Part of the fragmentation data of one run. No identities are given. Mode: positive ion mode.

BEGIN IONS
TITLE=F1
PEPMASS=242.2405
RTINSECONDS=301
224.1674 1
242.2400 100
END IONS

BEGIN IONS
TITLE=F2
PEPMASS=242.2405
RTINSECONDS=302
85.0339 7
147.0807 6
183.1606 9
207.0885 18
224.1760 100
225.2053 73
END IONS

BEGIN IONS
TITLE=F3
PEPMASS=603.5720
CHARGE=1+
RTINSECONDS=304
265.1871 48
299.8423 19
302.1817 53
323.3356 15
371.2380 13
465.4725 15
505.7143 13
509.8744 77
510.7228 93
521.1829 50
524.9949 63
529.5212 20
542.0249 14
543.2715 23
546.6826 100
548.6850 18
551.0079 18
585.4656 29
END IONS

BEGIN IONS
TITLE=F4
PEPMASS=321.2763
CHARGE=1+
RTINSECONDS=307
143.0294 8
156.1716 9
170.1004 8
215.2084 69
229.1076 15
238.9331 5
261.0317 6
277.2211 22
279.1656 14
303.2883 100
304.2275 21
END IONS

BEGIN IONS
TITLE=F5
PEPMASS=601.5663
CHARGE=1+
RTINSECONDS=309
211.1893 5
240.2552 12
301.2211 100
325.2419 8
419.1430 6
503.3720 6
515.1660 10
517.0851 6
541.2504 20
543.1554 6
557.1474 9
565.3865 6
583.4742 18
END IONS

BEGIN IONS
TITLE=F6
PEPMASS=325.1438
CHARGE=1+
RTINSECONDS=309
133.0731 15
139.1733 21
142.9686 66
183.1527 17
185.2249 13
195.2433 9
205.2506 19
207.2184 12
223.2851 15
241.1408 21
252.0293 12
263.3179 51
279.2801 54
280.2878 11
289.2388 9
290.2886 19
307.3134 100
308.3788 20
END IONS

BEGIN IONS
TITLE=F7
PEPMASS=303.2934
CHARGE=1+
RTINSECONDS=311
220.9723 4
240.2339 15
241.2371 29
242.2401 100
303.2906 20
END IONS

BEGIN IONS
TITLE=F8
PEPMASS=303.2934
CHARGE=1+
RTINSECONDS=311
240.2467 15
241.2316 31
242.2499 100
END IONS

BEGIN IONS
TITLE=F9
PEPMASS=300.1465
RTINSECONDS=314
268.3086 9
282.3287 100
283.2845 20
END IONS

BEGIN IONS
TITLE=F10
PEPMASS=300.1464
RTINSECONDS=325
122.0719 1
187.1483 1
235.9234 1
282.2451 1
300.1464 100
END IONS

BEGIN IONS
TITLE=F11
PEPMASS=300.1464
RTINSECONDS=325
96.1079 6
167.1422 7
168.0811 14
184.1409 5
198.0889 10
208.1159 5
237.2298 8
239.2808 12
240.2685 43
241.9528 27
255.2116 13
264.2742 12
267.1472 10
268.3376 38
269.2938 9
281.1026 9
282.1896 100
283.2502 79
END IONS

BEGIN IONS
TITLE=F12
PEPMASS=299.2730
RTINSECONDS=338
72.0797 22
99.1200 18
100.0855 6
117.1342 8
183.2062 5
193.2345 5
238.1569 100
239.1427 6
257.2401 5
268.2693 8
271.2623 11
281.2553 9
282.2329 21
END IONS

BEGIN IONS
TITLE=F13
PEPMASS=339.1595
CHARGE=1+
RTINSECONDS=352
142.9393 88
339.1593 100
END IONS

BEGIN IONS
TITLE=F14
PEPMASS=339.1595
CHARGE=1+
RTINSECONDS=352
83.0856 10
84.1085 10
121.1070 19
142.8127 100
149.0634 13
151.0396 10
165.1624 11
177.1215 10
247.2688 29
265.2824 71
266.0286 13
278.3457 22
279.2627 7
281.2275 7
302.7061 9
303.3769 19
321.3894 80
322.3241 14
END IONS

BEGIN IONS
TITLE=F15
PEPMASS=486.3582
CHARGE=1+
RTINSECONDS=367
360.3024 5
399.2723 63
432.4457 16
436.7063 5
468.8720 22
469.4786 100
END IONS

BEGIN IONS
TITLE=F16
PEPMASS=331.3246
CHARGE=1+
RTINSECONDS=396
268.2654 11
269.2684 26
270.2716 100
END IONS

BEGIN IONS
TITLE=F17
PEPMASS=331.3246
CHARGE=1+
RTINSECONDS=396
268.3142 21
269.2928 100
270.2779 68
END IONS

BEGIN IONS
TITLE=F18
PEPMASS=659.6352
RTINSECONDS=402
223.2252 12
329.2514 21
330.2796 22
341.1097 12
460.3975 54
486.2647 16
516.3328 55
555.0537 11
556.2637 17
573.9878 29
577.1830 34
591.3422 22
592.1963 37
599.3311 12
602.1143 17
638.2648 49
641.5786 43
642.3815 100
END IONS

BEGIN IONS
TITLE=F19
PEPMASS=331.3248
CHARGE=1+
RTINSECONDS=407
268.2649 13
269.2682 29
270.2714 100
END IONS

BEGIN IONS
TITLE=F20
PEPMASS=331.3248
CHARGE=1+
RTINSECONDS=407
268.3254 17
269.2973 53
270.3166 100
END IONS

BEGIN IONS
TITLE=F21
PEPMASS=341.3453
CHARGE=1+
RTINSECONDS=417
84.0466 100
114.0597 20
268.3216 8
322.3436 14
END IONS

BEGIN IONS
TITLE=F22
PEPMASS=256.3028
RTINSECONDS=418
88.1077 28
127.0104 4
136.1422 7
141.1587 5
156.2058 100
196.1778 6
197.0798 5
209.2657 7
228.2611 12
END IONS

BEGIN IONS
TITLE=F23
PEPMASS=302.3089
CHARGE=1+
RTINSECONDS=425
120.0919 12
134.1501 14
187.1428 12
220.9966 18
224.1993 10
228.8513 14
243.9544 6
255.1939 10
257.1727 12
260.2707 8
265.9878 14
273.2584 16
283.2176 8
284.2554 100
285.2412 50
END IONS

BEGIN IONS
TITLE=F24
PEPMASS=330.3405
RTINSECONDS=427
268.2653 4
269.2686 32
330.3395 100
END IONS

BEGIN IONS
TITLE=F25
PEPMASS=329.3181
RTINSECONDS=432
268.2651 100
329.3223 50
END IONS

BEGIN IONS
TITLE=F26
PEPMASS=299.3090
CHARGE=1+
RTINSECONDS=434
268.2651 100
282.2809 16
299.3075 74
END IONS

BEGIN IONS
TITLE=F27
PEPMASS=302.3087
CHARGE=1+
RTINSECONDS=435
215.1634 7
218.1624 16
220.9332 15
240.2805 31
241.1948 100
242.2153 8
246.2006 8
256.2019 18
259.1059 5
260.2824 7
269.2114 30
284.3457 98
285.3363 33
287.3555 14
END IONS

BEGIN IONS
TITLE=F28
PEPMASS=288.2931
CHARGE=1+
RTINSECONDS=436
106.0794 47
126.9324 17
129.0462 5
207.2555 43
214.0973 30
221.1132 10
228.2279 100
230.1956 83
246.2642 45
271.3188 66
END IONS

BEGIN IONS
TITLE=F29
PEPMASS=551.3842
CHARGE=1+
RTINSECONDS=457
146.9825 100
346.3350 50
368.3162 6
492.3102 98
551.3842 24
END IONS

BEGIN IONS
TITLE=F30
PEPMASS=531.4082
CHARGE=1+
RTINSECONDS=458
184.0743 100
185.0779 39
186.0787 30
END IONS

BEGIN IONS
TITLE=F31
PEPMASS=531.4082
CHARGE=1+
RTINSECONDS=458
184.0389 100
185.0326 31
186.0333 15
512.4373 60
513.4169 55
END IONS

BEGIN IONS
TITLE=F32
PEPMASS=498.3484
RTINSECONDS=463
104.0314 8
105.0611 4
184.0326 29
185.0509 13
186.0450 8
479.3912 36
480.3659 100
END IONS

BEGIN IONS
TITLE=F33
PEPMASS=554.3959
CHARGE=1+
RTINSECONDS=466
184.0341 9
287.2087 18
303.2358 6
328.1743 6
345.2723 6
369.3350 12
413.3323 43
451.3147 7
494.2373 6
495.3318 12
496.6039 11
508.2642 8
509.4283 6
511.1793 8
522.5513 9
536.2421 90
537.3377 100
542.7592 10
END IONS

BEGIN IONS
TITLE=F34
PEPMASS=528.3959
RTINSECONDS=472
104.1076 48
184.0745 100
510.3892 4
511.3925 17
528.3964 10
END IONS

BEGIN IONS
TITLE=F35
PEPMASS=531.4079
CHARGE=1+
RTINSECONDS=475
104.1076 45
105.1108 11
184.0745 100
185.0780 27
186.0788 9
512.3949 9
531.4093 10
END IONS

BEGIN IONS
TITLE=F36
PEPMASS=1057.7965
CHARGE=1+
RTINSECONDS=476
511.4392 20
528.5944 7
529.6465 100
543.4287 8
632.4979 27
END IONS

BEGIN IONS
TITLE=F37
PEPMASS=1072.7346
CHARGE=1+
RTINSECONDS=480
104.1076 100
146.9825 6
485.2666 71
492.3103 73
544.3404 32
551.3843 32
END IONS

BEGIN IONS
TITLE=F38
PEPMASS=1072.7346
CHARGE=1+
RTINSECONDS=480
485.3116 23
492.2661 19
544.2748 100
550.5519 9
551.3710 94
632.4598 4
END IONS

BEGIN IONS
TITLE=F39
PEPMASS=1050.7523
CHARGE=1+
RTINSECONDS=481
504.3794 19
511.4291 18
522.3309 100
523.2090 6
528.9052 22
529.5059 77
536.3575 6
625.5204 34
626.5189 4
632.5305 33
END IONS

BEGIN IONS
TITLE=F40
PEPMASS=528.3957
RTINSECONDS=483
184.0146 36
509.4971 5
510.4044 100
511.3966 19
END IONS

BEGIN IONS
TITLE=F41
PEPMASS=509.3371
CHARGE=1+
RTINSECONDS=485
368.3162 7
448.5427 96
465.5032 4
466.5475 100
491.2833 11
END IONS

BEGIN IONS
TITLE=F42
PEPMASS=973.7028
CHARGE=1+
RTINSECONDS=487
346.2880 18
469.3594 19
487.2438 100
912.5871 9
END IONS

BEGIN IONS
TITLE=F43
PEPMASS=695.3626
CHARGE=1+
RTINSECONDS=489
184.1091 100
243.7604 12
409.3045 13
438.3363 33
439.3392 25
461.2788 12
493.3571 21
505.3147 18
506.5194 36
531.3298 33
551.5297 14
565.4359 15
583.4531 12
613.4985 18
635.3555 69
645.4833 14
661.3943 19
676.5275 13
END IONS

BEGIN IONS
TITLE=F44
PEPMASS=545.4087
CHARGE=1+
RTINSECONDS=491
101.0190 7
104.1075 35
121.9397 7
143.9993 7
146.9822 6
173.0912 7
193.1550 7
209.0766 6
211.1942 7
216.9202 7
231.1698 6
272.2671 7
273.9793 7
295.8066 7
336.3769 11
346.3351 100
485.2681 18
486.2694 87
END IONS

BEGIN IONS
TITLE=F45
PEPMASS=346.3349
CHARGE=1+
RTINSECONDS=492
81.0726 40
95.1320 33
107.1288 21
109.0529 22
121.0473 51
122.0738 22
122.9802 15
135.1432 34
149.0697 34
153.1524 13
173.1645 13
252.2712 15
253.2823 14
254.2650 48
270.3253 25
272.3032 83
298.3094 100
328.3882 92
END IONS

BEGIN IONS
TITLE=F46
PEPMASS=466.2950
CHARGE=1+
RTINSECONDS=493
195.0606 5
346.3660 62
368.3668 20
386.3544 5
448.3224 100
449.3106 11
END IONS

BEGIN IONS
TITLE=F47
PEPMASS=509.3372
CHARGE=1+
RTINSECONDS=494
448.2607 91
466.2635 100
491.3088 16
END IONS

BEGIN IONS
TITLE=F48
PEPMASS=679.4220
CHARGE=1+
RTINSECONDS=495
301.1350 9
379.2961 4
401.3078 42
597.2408 5
618.3329 6
619.4840 5
661.4611 62
662.4507 100
END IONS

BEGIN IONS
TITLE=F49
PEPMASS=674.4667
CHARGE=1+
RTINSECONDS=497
461.3707 4
489.1929 8
527.3349 8
531.4815 4
543.3916 4
545.1640 100
583.4642 12
600.5186 30
601.2870 71
602.1846 6
614.4507 5
615.5367 4
616.3560 5
639.5015 34
656.6039 32
657.5156 35
END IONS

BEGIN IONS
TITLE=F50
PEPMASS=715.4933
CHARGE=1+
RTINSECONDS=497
387.1710 56
390.0906 35
402.3621 52
417.2678 31
565.1898 69
572.3505 60
586.0274 66
596.3521 29
609.9262 39
612.2773 81
630.1945 54
633.2198 99
640.4262 82
641.2037 65
647.1691 35
658.2673 29
679.5415 52
697.5623 100
END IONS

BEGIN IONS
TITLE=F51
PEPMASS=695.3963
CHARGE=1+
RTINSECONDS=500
175.0574 12
366.4341 15
439.2601 19
509.3194 10
527.2545 14
530.2214 10
533.5821 17
541.2480 11
551.6201 21
561.5604 13
579.2808 11
613.3082 100
634.4028 12
636.2949 33
638.5161 12
639.4456 43
677.6446 23
678.6649 19
END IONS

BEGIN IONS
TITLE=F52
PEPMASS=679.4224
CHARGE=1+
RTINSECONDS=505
536.3559 5
661.8456 29
662.5408 100
END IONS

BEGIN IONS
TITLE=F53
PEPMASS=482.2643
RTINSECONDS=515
104.1076 25
167.9809 30
184.0742 3
421.2116 74
482.2641 100
END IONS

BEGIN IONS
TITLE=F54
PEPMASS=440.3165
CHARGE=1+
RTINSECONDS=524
397.2308 24
422.3126 100
END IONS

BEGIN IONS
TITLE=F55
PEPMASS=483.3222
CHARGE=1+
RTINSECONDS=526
117.0464 7
171.1461 41
184.0091 5
227.0922 100
237.0915 10
267.3325 6
283.1159 6
295.2155 6
315.2765 7
333.2327 9
397.0315 7
401.2606 42
420.4607 7
422.3992 21
423.4088 20
425.2242 21
465.5374 18
466.4958 35
END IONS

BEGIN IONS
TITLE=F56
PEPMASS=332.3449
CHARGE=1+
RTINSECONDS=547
106.1435 8
250.0405 6
274.1351 4
288.2408 7
290.1848 5
313.3493 100
314.3049 33
315.1861 11
END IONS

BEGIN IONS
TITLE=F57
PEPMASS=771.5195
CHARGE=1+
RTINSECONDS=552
363.2420 12
397.4541 12
419.1839 13
528.0085 29
529.2858 65
530.2263 100
585.0361 13
586.1467 51
597.2381 11
633.9782 12
642.3635 12
686.1908 10
687.2321 19
689.2626 46
712.2642 11
713.3887 56
752.9313 11
753.6780 17
END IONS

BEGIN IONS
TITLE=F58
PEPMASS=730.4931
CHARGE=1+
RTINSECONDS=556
379.2278 14
489.2160 15
503.3188 4
527.3001 15
544.6252 23
545.2485 53
583.3105 49
599.7111 7
600.6960 78
601.3401 100
639.4313 14
645.3957 4
657.2344 15
695.5184 8
712.5425 10
713.5421 34
END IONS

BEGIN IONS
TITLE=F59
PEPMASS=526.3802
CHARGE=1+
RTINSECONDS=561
184.0409 39
185.0636 13
186.0289 5
506.6561 8
507.4426 81
508.4181 100
509.5275 4
END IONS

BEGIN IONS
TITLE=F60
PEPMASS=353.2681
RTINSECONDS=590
128.9539 1
353.2679 100
END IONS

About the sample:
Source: Homo sapiens
Mass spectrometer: LTQ Orbitrap Velos
Time: 48 h
Strain: HEK293T
Treatment: viral protein orf7a plasmid
Material: cells
Title: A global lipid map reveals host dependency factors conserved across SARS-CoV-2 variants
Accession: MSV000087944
